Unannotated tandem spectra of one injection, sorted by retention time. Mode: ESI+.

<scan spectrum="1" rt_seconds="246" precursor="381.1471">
<peaks>
  <pt mz="105.0007" intensity="999"/>
  <pt mz="231.1053" intensity="201"/>
  <pt mz="209.0975" intensity="183"/>
  <pt mz="304.1064" intensity="168"/>
  <pt mz="381.1477" intensity="150"/>
  <pt mz="146.0072" intensity="107"/>
  <pt mz="106.0042" intensity="92"/>
  <pt mz="280.1301" intensity="91"/>
  <pt mz="163.0357" intensity="54"/>
  <pt mz="153.0277" intensity="54"/>
  <pt mz="185.0502" intensity="53"/>
  <pt mz="237.0943" intensity="52"/>
  <pt mz="186.0800" intensity="50"/>
  <pt mz="70.0263" intensity="41"/>
</peaks>
</scan>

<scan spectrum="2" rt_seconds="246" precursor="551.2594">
<peaks>
  <pt mz="280.1304" intensity="999"/>
  <pt mz="308.1263" intensity="280"/>
  <pt mz="281.1334" intensity="231"/>
  <pt mz="244.1118" intensity="109"/>
  <pt mz="213.0465" intensity="97"/>
  <pt mz="309.1298" intensity="70"/>
  <pt mz="264.0979" intensity="67"/>
  <pt mz="185.0487" intensity="67"/>
  <pt mz="147.0499" intensity="55"/>
  <pt mz="292.0939" intensity="29"/>
  <pt mz="229.1364" intensity="26"/>
  <pt mz="195.0336" intensity="24"/>
  <pt mz="282.1356" intensity="22"/>
  <pt mz="167.0368" intensity="21"/>
</peaks>
</scan>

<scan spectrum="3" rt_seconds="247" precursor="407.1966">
<peaks>
  <pt mz="407.1966" intensity="999"/>
  <pt mz="351.1317" intensity="160"/>
  <pt mz="352.1316" intensity="39"/>
  <pt mz="120.0503" intensity="28"/>
  <pt mz="211.1047" intensity="25"/>
  <pt mz="310.1768" intensity="18"/>
  <pt mz="405.2450" intensity="17"/>
  <pt mz="338.1738" intensity="17"/>
  <pt mz="405.2164" intensity="16"/>
  <pt mz="70.0263" intensity="15"/>
  <pt mz="197.1068" intensity="12"/>
  <pt mz="308.1124" intensity="12"/>
  <pt mz="110.0386" intensity="9"/>
  <pt mz="181.0752" intensity="9"/>
</peaks>
</scan>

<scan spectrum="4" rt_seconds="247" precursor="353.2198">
<peaks>
  <pt mz="353.2197" intensity="999"/>
  <pt mz="351.2038" intensity="287"/>
  <pt mz="116.0395" intensity="233"/>
  <pt mz="158.0672" intensity="208"/>
  <pt mz="335.2076" intensity="162"/>
  <pt mz="112.0561" intensity="142"/>
  <pt mz="208.0907" intensity="121"/>
  <pt mz="270.1689" intensity="109"/>
  <pt mz="259.1540" intensity="104"/>
  <pt mz="175.0945" intensity="102"/>
  <pt mz="211.0303" intensity="93"/>
  <pt mz="298.2237" intensity="93"/>
  <pt mz="292.0956" intensity="90"/>
  <pt mz="310.1037" intensity="71"/>
</peaks>
</scan>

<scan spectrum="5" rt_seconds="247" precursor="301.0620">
<peaks>
  <pt mz="160.0507" intensity="999"/>
  <pt mz="142.0373" intensity="662"/>
  <pt mz="255.1327" intensity="560"/>
  <pt mz="256.1368" intensity="230"/>
  <pt mz="161.0531" intensity="144"/>
  <pt mz="188.0484" intensity="142"/>
  <pt mz="237.1217" intensity="115"/>
  <pt mz="115.0246" intensity="76"/>
  <pt mz="143.0429" intensity="56"/>
  <pt mz="301.0649" intensity="51"/>
  <pt mz="238.1233" intensity="48"/>
  <pt mz="185.0504" intensity="45"/>
  <pt mz="116.0171" intensity="42"/>
  <pt mz="247.0661" intensity="42"/>
</peaks>
</scan>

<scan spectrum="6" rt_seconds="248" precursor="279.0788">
<peaks>
  <pt mz="201.0252" intensity="999"/>
  <pt mz="279.0785" intensity="819"/>
  <pt mz="219.0377" intensity="694"/>
  <pt mz="173.0280" intensity="117"/>
  <pt mz="202.0290" intensity="116"/>
  <pt mz="220.0421" intensity="94"/>
  <pt mz="171.0119" intensity="33"/>
  <pt mz="174.0313" intensity="20"/>
</peaks>
</scan>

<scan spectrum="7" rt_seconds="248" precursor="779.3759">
<peaks>
  <pt mz="308.1267" intensity="999"/>
  <pt mz="280.1300" intensity="738"/>
  <pt mz="309.1302" intensity="208"/>
  <pt mz="472.2355" intensity="156"/>
  <pt mz="281.1333" intensity="145"/>
  <pt mz="226.0999" intensity="122"/>
  <pt mz="355.1506" intensity="53"/>
  <pt mz="473.2391" intensity="43"/>
  <pt mz="229.1350" intensity="28"/>
  <pt mz="310.1319" intensity="23"/>
  <pt mz="357.1655" intensity="23"/>
  <pt mz="198.1024" intensity="21"/>
</peaks>
</scan>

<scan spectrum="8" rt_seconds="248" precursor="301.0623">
<peaks>
  <pt mz="160.0501" intensity="999"/>
  <pt mz="142.0383" intensity="480"/>
  <pt mz="255.1319" intensity="284"/>
  <pt mz="161.0517" intensity="186"/>
  <pt mz="256.1352" intensity="115"/>
  <pt mz="237.1204" intensity="102"/>
  <pt mz="188.0444" intensity="72"/>
  <pt mz="170.0354" intensity="72"/>
  <pt mz="199.0646" intensity="64"/>
  <pt mz="143.0386" intensity="44"/>
  <pt mz="145.0710" intensity="35"/>
  <pt mz="189.0508" intensity="35"/>
  <pt mz="156.0548" intensity="34"/>
  <pt mz="165.0603" intensity="34"/>
</peaks>
</scan>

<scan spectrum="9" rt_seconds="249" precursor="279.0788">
<peaks>
  <pt mz="201.0253" intensity="999"/>
  <pt mz="219.0374" intensity="822"/>
  <pt mz="279.0788" intensity="716"/>
  <pt mz="202.0300" intensity="111"/>
  <pt mz="173.0271" intensity="90"/>
  <pt mz="220.0409" intensity="88"/>
  <pt mz="130.9727" intensity="64"/>
  <pt mz="261.0489" intensity="55"/>
  <pt mz="91.0185" intensity="54"/>
  <pt mz="218.0889" intensity="51"/>
  <pt mz="117.0379" intensity="49"/>
  <pt mz="120.0502" intensity="46"/>
  <pt mz="185.0491" intensity="41"/>
  <pt mz="233.1138" intensity="40"/>
</peaks>
</scan>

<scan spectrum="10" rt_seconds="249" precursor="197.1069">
<peaks>
  <pt mz="154.0472" intensity="999"/>
  <pt mz="124.0815" intensity="503"/>
  <pt mz="197.1049" intensity="448"/>
  <pt mz="98.0255" intensity="402"/>
  <pt mz="70.0258" intensity="380"/>
  <pt mz="169.1099" intensity="300"/>
  <pt mz="153.0397" intensity="173"/>
  <pt mz="141.1116" intensity="111"/>
  <pt mz="72.0435" intensity="102"/>
  <pt mz="152.0788" intensity="91"/>
  <pt mz="98.9406" intensity="79"/>
  <pt mz="125.0427" intensity="74"/>
  <pt mz="180.0765" intensity="69"/>
  <pt mz="124.9890" intensity="67"/>
</peaks>
</scan>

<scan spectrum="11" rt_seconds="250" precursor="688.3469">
<peaks>
  <pt mz="335.1395" intensity="999"/>
  <pt mz="363.1360" intensity="432"/>
  <pt mz="183.1263" intensity="405"/>
  <pt mz="211.1238" intensity="355"/>
  <pt mz="336.1420" intensity="239"/>
  <pt mz="326.1963" intensity="169"/>
  <pt mz="364.1382" intensity="118"/>
  <pt mz="460.1934" intensity="102"/>
  <pt mz="268.0557" intensity="94"/>
  <pt mz="116.0396" intensity="92"/>
  <pt mz="229.1362" intensity="88"/>
  <pt mz="184.1290" intensity="59"/>
  <pt mz="212.1269" intensity="51"/>
  <pt mz="240.0587" intensity="49"/>
</peaks>
</scan>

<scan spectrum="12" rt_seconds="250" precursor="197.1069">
<peaks>
  <pt mz="154.0477" intensity="999"/>
  <pt mz="70.0264" intensity="515"/>
  <pt mz="124.0829" intensity="467"/>
  <pt mz="98.0259" intensity="454"/>
  <pt mz="197.1083" intensity="425"/>
  <pt mz="153.0394" intensity="279"/>
  <pt mz="169.1087" intensity="201"/>
  <pt mz="100.0434" intensity="140"/>
  <pt mz="72.0421" intensity="129"/>
  <pt mz="141.1107" intensity="119"/>
  <pt mz="180.0780" intensity="88"/>
  <pt mz="155.0515" intensity="79"/>
  <pt mz="98.9437" intensity="78"/>
  <pt mz="150.9414" intensity="77"/>
</peaks>
</scan>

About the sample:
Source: Staphylococcus sp.
Mass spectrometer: impact HD
Sample: medium: TSB; extract: SPE HLB, 100% MeOH elution; material: culture extract of skin isolate; setting: human skin isolate
Title: Human Skin Microbiome Isolates
Keywords: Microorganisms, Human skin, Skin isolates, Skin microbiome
